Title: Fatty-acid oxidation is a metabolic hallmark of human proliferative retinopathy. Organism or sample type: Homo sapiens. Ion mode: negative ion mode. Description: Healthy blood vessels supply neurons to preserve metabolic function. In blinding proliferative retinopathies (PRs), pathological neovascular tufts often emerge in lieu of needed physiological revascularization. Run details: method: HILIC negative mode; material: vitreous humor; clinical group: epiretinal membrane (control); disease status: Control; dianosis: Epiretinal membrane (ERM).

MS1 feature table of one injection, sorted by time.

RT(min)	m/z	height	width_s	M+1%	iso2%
4.00	216.036	2.5e5	2	-	-
4.00	382.722	2.4e5	2	-	-
4.00	212.840	1.2e6	14	-	-
4.00	328.757	8.1e5	4	-	-
4.00	199.805	7.5e5	3	-	-
4.00	117.056	7.5e5	3	-	-
4.00	330.754	3.8e5	2	-	-
4.00	99.009	3.3e5	2	-	-
4.00	136.878	3.2e5	4	-	-
4.01	150.023	1.4e6	4	-	-
4.01	71.014	7.0e5	4	-	-
4.01	185.994	4.4e5	3	-	-
4.01	502.633	3.2e5	4	-	-
4.01	504.629	2.8e5	2	-	-
4.01	272.795	8.4e5	6	-	-
4.01	386.716	4.0e5	4	-	-
4.02	262.945	4.3e5	4	-	-
4.02	190.072	4.1e5	4	-	-
4.02	212.002	2.9e5	6	-	-
4.02	224.013	2.8e5	2	-	-
4.02	307.049	5.7e5	3	-	-
4.03	337.096	3.2e5	2	-	-
4.03	309.082	2.3e5	5	-	-
4.03	129.019	1.6e6	5	-	-
4.03	145.062	3.8e5	11	-	-
4.03	666.980	3.2e5	2	-	-
4.03	195.033	2.7e5	2	-	-
4.03	315.002	2.4e5	2	-	-
4.03	82.030	1.6e6	4	-	-
4.03	280.979	7.5e5	4	-	-
4.03	415.074	6.0e5	3	-	-
4.03	240.984	4.7e5	7	-	-
4.03	270.976	4.5e5	4	-	-
4.03	147.030	4.0e5	4	-	-
4.03	429.089	2.4e5	3	-	-
4.03	130.087	2.1e5	2	-	-
4.04	154.881	1.9e6	13	-	-
4.04	286.935	1.0e6	3	-	-
4.04	227.968	7.7e5	3	13	-
4.04	143.035	5.9e5	3	-	-
4.04	306.943	4.8e5	3	-	-
4.04	314.006	4.3e5	2	-	-
4.04	100.040	2.3e5	2	-	-
4.04	85.029	2.2e5	1	-	-
4.04	421.030	2.0e5	3	-	-
4.04	325.042	2.0e5	2	-	-
4.04	358.957	2.0e5	2	-	-
4.04	264.942	1.9e5	2	-	-
4.04	376.967	1.1e6	4	16	10
4.04	187.073	8.3e5	4	-	-
4.04	318.962	7.1e5	4	-	-
4.04	83.014	4.0e5	3	-	-
4.04	203.890	3.6e5	8	-	-
4.04	115.021	2.9e5	2	-	-
4.04	206.935	2.7e5	2	-	-
4.04	322.957	2.4e5	3	-	-
4.04	262.060	2.3e5	3	-	-
4.04	75.068	2.1e5	1	-	-
4.04	435.046	2.1e5	2	-	-
4.04	191.045	1.8e5	2	-	-
4.05	305.945	8.3e5	3	-	-
4.05	228.965	4.0e5	3	-	-
4.05	214.836	2.9e5	13	-	-
4.05	203.068	2.7e5	3	-	-
4.05	236.572	2.4e5	2	-	-
4.05	341.001	1.1e6	3	-	-
4.05	310.902	1.1e6	5	-	-
4.05	149.991	3.0e5	3	-	-
4.05	366.910	2.9e5	4	-	-
4.05	163.007	2.8e5	3	-	-
4.05	251.023	2.4e5	3	-	-
4.05	240.099	2.4e5	4	-	-
4.05	311.894	2.3e5	10	-	-
4.05	85.362	2.2e5	3	-	-
4.05	334.438	1.6e5	3	-	-
4.06	258.890	2.9e5	2	-	-
4.06	111.009	2.5e5	2	-	-
4.06	311.902	1.7e5	6	-	-
4.06	400.934	1.6e5	3	-	-
4.06	99.227	2.7e5	3	-	-
4.06	207.884	2.4e5	3	-	-
4.07	87.210	2.8e5	3	-	-
4.07	90.896	2.6e5	3	-	-
4.07	342.001	2.1e5	1	-	-
4.07	292.892	9.2e5	5	-	-
4.07	169.062	2.6e5	4	-	-
4.07	378.929	2.3e5	4	-	-
4.07	418.978	1.9e5	2	-	-
4.07	361.939	1.7e5	5	-	-
4.07	365.913	4.7e5	3	-	-
4.07	205.887	3.8e5	9	-	-
4.07	300.040	3.2e5	9	-	-
4.07	370.869	2.6e5	4	-	-
4.07	293.891	2.1e5	4	-	-
4.07	445.226	1.8e5	3	-	-
4.08	133.051	8.5e5	7	-	-
4.08	123.949	4.5e5	6	-	-
4.08	141.020	3.5e5	1	-	-
4.08	73.029	3.0e5	9	-	-
4.08	144.870	2.3e5	9	-	-
4.08	358.463	2.0e5	3	-	-
4.08	72.943	1.1e6	7	-	-
4.08	195.976	9.1e5	5	-	-
4.08	90.993	2.4e5	4	-	-
4.09	70.946	1.0e6	7	-	-
4.09	332.959	1.7e5	2	-	-
4.09	331.961	1.7e5	2	-	-
4.09	142.973	1.5e6	7	-	-
4.09	301.983	2.2e5	3	-	-
4.09	74.940	2.1e5	6	-	-
4.09	263.846	1.7e5	7	-	-
4.09	127.944	1.6e5	4	-	-
4.10	144.970	5.2e5	6	-	-
4.10	197.973	4.6e5	6	-	-
4.10	125.946	4.3e5	6	-	-
4.10	128.905	4.0e5	6	-	-
4.10	248.979	2.4e5	4	-	-
4.10	308.935	2.1e5	4	-	-
4.10	106.923	2.0e5	5	-	-
4.10	255.932	2.0e5	5	-	-
4.10	303.980	1.7e5	2	-	-
4.10	246.982	1.7e5	2	-	-
4.10	89.970	6.8e5	6	-	-
4.10	127.001	4.8e5	3	-	-
4.10	364.889	2.2e5	6	-	-
4.10	156.878	2.2e5	9	-	-
4.10	360.940	1.6e5	3	-	-
4.10	140.976	1.6e6	6	-	-
4.10	87.973	1.0e6	6	-	-
4.10	200.932	7.0e5	8	-	-
4.10	198.935	6.2e5	6	-	-
4.10	152.996	5.3e5	6	-	-
4.10	253.935	2.4e5	6	-	-
4.10	467.945	1.7e5	2	-	-
4.10	472.901	1.6e5	3	-	-
4.11	193.979	7.2e5	6	-	-
4.11	233.924	6.9e5	8	-	-
4.11	116.035	5.7e5	2	-	-
4.11	202.929	4.6e5	6	-	-
4.11	127.001	5.7e5	1	-	-
4.11	287.912	4.5e5	8	-	-
4.11	312.909	3.6e5	7	-	-
4.11	270.898	2.7e5	6	-	-
4.11	310.912	2.5e5	4	-	-
4.12	217.083	1.5e6	7	-	-
4.12	174.955	5.3e5	8	-	-
4.12	130.902	3.5e5	7	-	-
4.12	108.920	2.4e5	5	-	-
4.12	168.963	2.2e5	5	-	-
4.12	292.946	3.5e5	6	-	-
4.12	155.947	2.1e5	5	-	-
4.12	187.973	1.7e5	2	-	-
4.13	246.940	3.6e5	8	-	-
4.13	306.938	2.2e5	3	-	-
4.13	190.924	8.3e5	6	-	-
4.13	94.928	3.6e5	6	-	-
4.13	330.919	3.3e5	7	36	-
4.13	156.944	1.8e5	5	-	-
4.13	260.887	1.6e5	6	-	-
4.13	208.924	1.6e5	2	-	-
4.14	186.974	1.3e6	7	-	-
4.14	214.969	9.2e5	6	-	-
4.14	268.901	5.6e5	7	-	-
4.14	258.921	3.8e5	7	-	-
4.14	198.955	2.3e5	7	-	-
4.14	185.057	2.3e5	6	-	-
4.14	328.923	2.0e5	8	-	-
4.14	276.932	2.0e5	6	-	-
4.14	173.958	6.9e5	8	-	-
4.14	234.922	4.6e5	9	-	-
4.14	98.025	1.9e5	7	-	-
4.14	250.945	1.1e6	6	-	-
4.14	74.025	5.2e5	6	-	-
4.14	146.867	2.0e5	8	-	-
4.15	487.284	1.8e6	15	-	-
4.15	288.909	1.2e6	9	-	-
4.15	128.892	8.0e5	8	-	-
4.15	252.942	5.4e5	6	-	-
4.15	192.921	3.4e5	6	-	-
4.15	446.239	2.6e5	8	17	-
4.15	292.140	2.4e5	5	-	-
4.15	289.909	1.9e5	7	-	-
4.15	208.944	1.7e5	6	-	-
4.16	212.085	2.0e5	6	-	-
4.16	515.297	1.8e5	8	-	-
4.16	530.326	2.0e5	8	-	-
4.16	486.252	1.8e5	9	-	-
4.17	267.110	6.0e5	5	-	-
4.17	212.064	2.2e5	7	-	-
4.17	250.982	2.2e5	3	-	-
4.17	229.030	1.9e5	5	-	-
4.17	129.893	1.7e5	2	-	-
4.17	325.019	1.0e6	8	-	-
4.17	470.258	7.3e5	13	-	-
4.17	116.072	3.8e5	8	-	-
4.17	117.056	3.4e5	7	-	-
4.17	468.242	1.8e5	6	-	-
4.17	80.965	1.7e5	3	-	-
4.17	211.931	1.1e6	7	-	-
4.18	130.889	8.6e5	13	18	52
